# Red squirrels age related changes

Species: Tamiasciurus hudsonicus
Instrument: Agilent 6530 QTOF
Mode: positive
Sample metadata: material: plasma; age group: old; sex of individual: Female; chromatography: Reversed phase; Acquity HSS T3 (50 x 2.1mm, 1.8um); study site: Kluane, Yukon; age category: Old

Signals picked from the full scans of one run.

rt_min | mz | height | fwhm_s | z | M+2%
19.96 | 265.180 | 4.8e3 | 12 | - | -
19.97 | 296.223 | 8.1e3 | 5 | 1 | -
19.97 | 311.121 | 4.1e3 | 5 | 1 | -
19.97 | 185.153 | 3.9e3 | 6 | 1 | -
19.97 | 264.130 | 3.2e3 | 6 | - | -
19.98 | 301.179 | 9.3e3 | 5 | 1 | -
19.98 | 257.123 | 3.7e3 | 5 | - | -
19.98 | 278.641 | 3.4e3 | 4 | - | -
19.98 | 287.644 | 3.3e3 | 4 | - | -
19.99 | 257.120 | 4.8e3 | 7 | - | -
19.99 | 389.239 | 3.1e3 | 3 | - | -
20.00 | 558.317 | 1.9e4 | 5 | 1 | 11
20.00 | 407.241 | 1.4e4 | 5 | 1 | -
20.00 | 518.324 | 7.4e3 | 5 | - | -
20.00 | 337.234 | 4.2e3 | 9 | 1 | -
20.01 | 465.345 | 5.2e3 | 4 | 1 | -
20.01 | 612.291 | 4.6e3 | 6 | 1 | -
20.01 | 367.240 | 3.3e3 | 3 | - | -
20.02 | 421.256 | 5.3e3 | 8 | 1 | -
20.02 | 526.408 | 4.7e3 | 5 | - | -
20.02 | 561.296 | 3.2e3 | 6 | 1 | 51
20.02 | 580.329 | 3.1e3 | 4 | - | -
20.03 | 606.332 | 1.3e4 | 6 | 1 | 14
20.03 | 463.342 | 9.8e3 | 5 | - | -
20.03 | 624.311 | 4.1e3 | 5 | 1 | -
20.03 | 349.237 | 4.0e3 | 5 | - | -
20.03 | 575.323 | 3.2e3 | 6 | - | -
20.03 | 351.218 | 1.7e4 | 5 | 1 | -
20.03 | 445.331 | 1.1e4 | 5 | 1 | -
20.03 | 574.311 | 8.9e3 | 5 | - | -
20.03 | 622.303 | 7.1e3 | 6 | 1 | -
20.03 | 743.503 | 4.3e3 | 4 | 2 | -
20.03 | 581.291 | 4.3e3 | 5 | 1 | -
20.03 | 512.396 | 4.1e3 | 5 | 1 | -
20.03 | 299.120 | 4.1e3 | 4 | - | -
20.03 | 598.324 | 3.9e3 | 7 | 1 | -
20.03 | 371.206 | 3.4e3 | 6 | 1 | 69
20.03 | 691.444 | 3.1e3 | 4 | 1 | -
20.03 | 319.199 | 2.9e3 | 3 | 1 | -
20.04 | 597.327 | 4.8e3 | 5 | - | -
20.04 | 331.199 | 4.3e3 | 4 | - | -
20.04 | 379.247 | 3.9e3 | 7 | 1 | -
20.04 | 387.217 | 2.8e3 | 10 | 1 | -
20.05 | 405.227 | 3.1e3 | 12 | - | -
20.05 | 252.129 | 2.9e3 | 6 | - | -
20.06 | 596.285 | 5.8e3 | 3 | - | -
20.06 | 476.280 | 4.1e3 | 5 | 1 | -
20.07 | 307.191 | 4.5e3 | 6 | - | -
20.07 | 281.178 | 2.8e3 | 8 | - | -
20.08 | 405.231 | 3.0e3 | 8 | - | -
20.09 | 372.311 | 5.5e3 | 5 | 1 | -
20.09 | 330.260 | 4.7e3 | 6 | - | -
20.10 | 556.297 | 3.2e3 | 6 | - | -
20.11 | 534.320 | 1.3e4 | 5 | 1 | -
20.11 | 354.248 | 3.9e3 | 5 | - | -
20.11 | 556.302 | 2.8e3 | 5 | - | -
20.12 | 261.147 | 1.8e4 | 7 | 1 | -
20.12 | 239.165 | 1.2e4 | 6 | 1 | -
20.12 | 267.193 | 5.0e3 | 6 | - | -
20.12 | 286.636 | 3.2e3 | 5 | - | -
20.13 | 175.088 | 4.3e3 | 5 | 2 | -
20.13 | 522.287 | 3.8e3 | 9 | 1 | -
20.13 | 349.173 | 3.4e3 | 4 | - | -
20.14 | 464.284 | 7.3e3 | 8 | 1 | 14
20.18 | 432.332 | 2.9e3 | 7 | - | -
20.19 | 101.060 | 3.9e3 | 5 | - | -
20.19 | 432.336 | 3.3e3 | 6 | - | -
20.20 | 297.142 | 7.8e3 | 4 | 1 | -
20.20 | 184.999 | 7.7e3 | 3 | - | -
20.20 | 344.131 | 6.8e3 | 4 | 1 | -
20.20 | 71.086 | 5.8e3 | 5 | - | -
20.20 | 356.141 | 3.9e3 | 5 | - | -
20.20 | 278.168 | 3.2e3 | 2 | - | -
20.20 | 343.147 | 3.1e3 | 5 | - | -
20.21 | 111.045 | 9.6e3 | 5 | 1 | -
20.21 | 226.039 | 7.5e3 | 5 | - | -
20.21 | 354.138 | 7.5e3 | 5 | - | -
20.21 | 338.165 | 5.4e3 | 5 | - | -
20.21 | 303.159 | 5.1e3 | 5 | - | -
20.21 | 57.071 | 4.2e3 | 5 | - | -
20.21 | 399.183 | 3.5e3 | 5 | - | -
20.22 | 365.138 | 4.7e3 | 5 | 1 | -
20.22 | 885.373 | 4.3e3 | 4 | 1 | 21
20.23 | 591.388 | 8.2e3 | 4 | 1 | 14
20.23 | 365.230 | 7.1e3 | 12 | 1 | -
20.23 | 221.155 | 4.0e3 | 6 | 1 | -
20.24 | 295.226 | 6.0e3 | 7 | - | -
20.25 | 387.216 | 9.3e3 | 6 | 1 | -
20.25 | 181.158 | 4.0e3 | 5 | 1 | -
20.26 | 277.213 | 3.0e3 | 6 | - | -
20.29 | 536.335 | 8.8e3 | 5 | - | -
20.29 | 267.194 | 5.1e3 | 9 | 1 | -
20.29 | 310.235 | 3.4e3 | 5 | - | -
20.30 | 560.334 | 3.9e3 | 5 | - | -
20.32 | 560.341 | 3.1e3 | 6 | - | -
20.33 | 223.135 | 4.6e3 | 4 | - | -
20.33 | 251.199 | 3.2e3 | 7 | - | -
20.34 | 552.331 | 8.0e3 | 7 | 1 | -
20.35 | 179.143 | 1.1e4 | 5 | 1 | -
20.35 | 635.378 | 3.7e3 | 5 | 1 | 17
20.35 | 577.374 | 3.3e3 | 4 | - | -
20.36 | 325.192 | 9.1e3 | 4 | 1 | -
20.36 | 304.210 | 8.9e3 | 6 | - | -
20.36 | 307.193 | 3.3e3 | 3 | - | -
20.37 | 277.187 | 3.2e3 | 4 | - | -
20.37 | 455.302 | 2.8e3 | 8 | - | -
20.38 | 239.166 | 9.0e3 | 5 | 1 | -
20.39 | 261.148 | 1.4e4 | 5 | 1 | -
20.39 | 177.105 | 8.9e3 | 5 | 2 | -
20.39 | 353.203 | 7.3e3 | 4 | 1 | -
20.39 | 221.154 | 6.9e3 | 5 | - | -
20.40 | 297.243 | 1.8e4 | 4 | 1 | 6
20.40 | 315.254 | 1.7e4 | 4 | 1 | -
20.40 | 391.246 | 4.9e3 | 14 | 1 | -
20.40 | 197.618 | 3.5e3 | 5 | - | -
20.40 | 437.218 | 2.9e3 | 5 | - | -
20.42 | 404.264 | 3.6e3 | 5 | - | -
20.43 | 409.222 | 1.5e4 | 5 | 1 | 9
20.43 | 266.209 | 3.9e3 | 5 | - | -
20.43 | 379.244 | 3.2e3 | 11 | - | -
20.43 | 244.227 | 4.1e3 | 5 | 1 | -
20.44 | 295.193 | 3.2e3 | 3 | - | -
20.45 | 291.194 | 9.1e3 | 6 | 1 | -
20.45 | 389.231 | 6.3e3 | 7 | 1 | -
20.45 | 347.221 | 5.8e3 | 7 | 1 | -
20.45 | 243.137 | 5.7e3 | 5 | 1 | -
20.46 | 365.231 | 6.4e3 | 8 | 1 | 29
20.46 | 255.194 | 3.5e3 | 6 | 1 | -
20.46 | 251.201 | 3.1e3 | 4 | 1 | -
20.47 | 478.321 | 3.7e3 | 6 | 1 | -
20.48 | 142.970 | 3.6e3 | 9 | - | -
20.52 | 381.261 | 1.1e4 | 6 | 1 | -
20.53 | 200.201 | 8.6e3 | 5 | 1 | -
20.53 | 263.200 | 1.6e4 | 4 | 1 | -
20.53 | 416.264 | 5.0e3 | 6 | - | -
20.54 | 205.195 | 1.2e4 | 5 | 1 | -
20.55 | 251.165 | 6.6e3 | 3 | - | -
20.56 | 383.222 | 6.4e3 | 5 | 1 | -
20.56 | 295.226 | 4.0e3 | 5 | 1 | -
20.60 | 560.335 | 3.4e3 | 9 | 1 | 19
20.61 | 422.327 | 1.2e4 | 5 | 1 | -
20.62 | 536.335 | 9.4e3 | 5 | 1 | -
20.62 | 301.216 | 3.3e3 | 5 | 1 | -
20.62 | 337.238 | 2.9e3 | 7 | - | -
20.63 | 163.075 | 4.5e3 | 9 | - | -
20.63 | 309.240 | 3.2e3 | 5 | 1 | -
20.64 | 349.235 | 1.6e4 | 6 | 1 | -
20.64 | 365.226 | 1.0e4 | 9 | 1 | -
20.64 | 344.279 | 2.9e3 | 6 | - | -
20.66 | 142.968 | 4.2e3 | 19 | - | -
20.66 | 140.990 | 3.4e3 | 5 | - | -
20.67 | 262.181 | 9.2e3 | 4 | - | -
20.68 | 319.225 | 3.9e3 | 13 | 1 | -
20.70 | 398.326 | 6.6e3 | 5 | 1 | -
20.70 | 355.226 | 4.9e3 | 5 | - | -
20.70 | 277.184 | 4.2e3 | 4 | - | -
20.71 | 311.222 | 5.0e3 | 9 | 1 | -
20.72 | 300.290 | 4.5e3 | 5 | - | -
20.72 | 123.004 | 2.8e3 | 34 | - | -
20.73 | 289.159 | 9.0e3 | 4 | - | -
20.74 | 129.981 | 3.3e3 | 221 | - | -
20.77 | 293.212 | 7.2e3 | 9 | 1 | -
20.78 | 249.180 | 2.8e3 | 2 | 1 | -
20.78 | 332.234 | 4.3e3 | 5 | - | -
20.78 | 275.168 | 2.8e3 | 4 | - | -
20.80 | 579.295 | 5.0e3 | 3 | 1 | -
20.80 | 57.071 | 4.9e3 | 5 | - | -
20.81 | 538.350 | 3.0e3 | 9 | - | -
20.82 | 381.262 | 7.2e3 | 10 | 1 | -
20.82 | 249.182 | 3.8e3 | 5 | - | -
20.83 | 345.207 | 4.0e3 | 4 | - | -
20.83 | 359.220 | 2.9e3 | 8 | 1 | -
20.85 | 251.173 | 3.0e3 | 3 | - | -
20.86 | 373.230 | 2.9e3 | 10 | - | -
20.87 | 290.158 | 6.5e3 | 3 | - | -
20.87 | 211.110 | 3.7e3 | 4 | - | -
20.88 | 446.348 | 4.4e3 | 5 | 1 | -
20.88 | 91.054 | 3.6e3 | 4 | - | -
20.89 | 313.145 | 1.2e4 | 4 | - | -
20.89 | 339.251 | 6.1e3 | 5 | 1 | -
20.89 | 201.099 | 3.1e3 | 6 | - | -
20.90 | 385.221 | 1.3e4 | 5 | 1 | -
20.90 | 389.231 | 7.8e3 | 16 | 1 | -
20.90 | 345.216 | 2.9e3 | 3 | - | -
20.92 | 393.264 | 3.4e3 | 4 | - | -
20.94 | 291.225 | 4.9e3 | 6 | - | -
20.96 | 387.217 | 8.9e3 | 5 | 1 | -
20.96 | 413.218 | 4.1e3 | 10 | - | -
20.96 | 373.234 | 3.2e3 | 12 | - | -
20.97 | 205.087 | 1.6e4 | 4 | 1 | -
20.97 | 149.023 | 1.3e4 | 5 | - | -
20.97 | 447.311 | 7.3e3 | 4 | 1 | -
20.97 | 579.295 | 7.0e3 | 3 | 1 | -
20.97 | 469.293 | 3.8e3 | 5 | 1 | 14
20.99 | 330.337 | 3.4e3 | 4 | 1 | -
20.99 | 576.331 | 3.4e3 | 5 | 1 | -
21.02 | 315.195 | 9.0e3 | 5 | 1 | -
21.02 | 265.181 | 4.6e3 | 6 | 1 | -
21.03 | 337.233 | 5.5e3 | 7 | - | -
21.04 | 323.224 | 4.6e3 | 4 | - | -
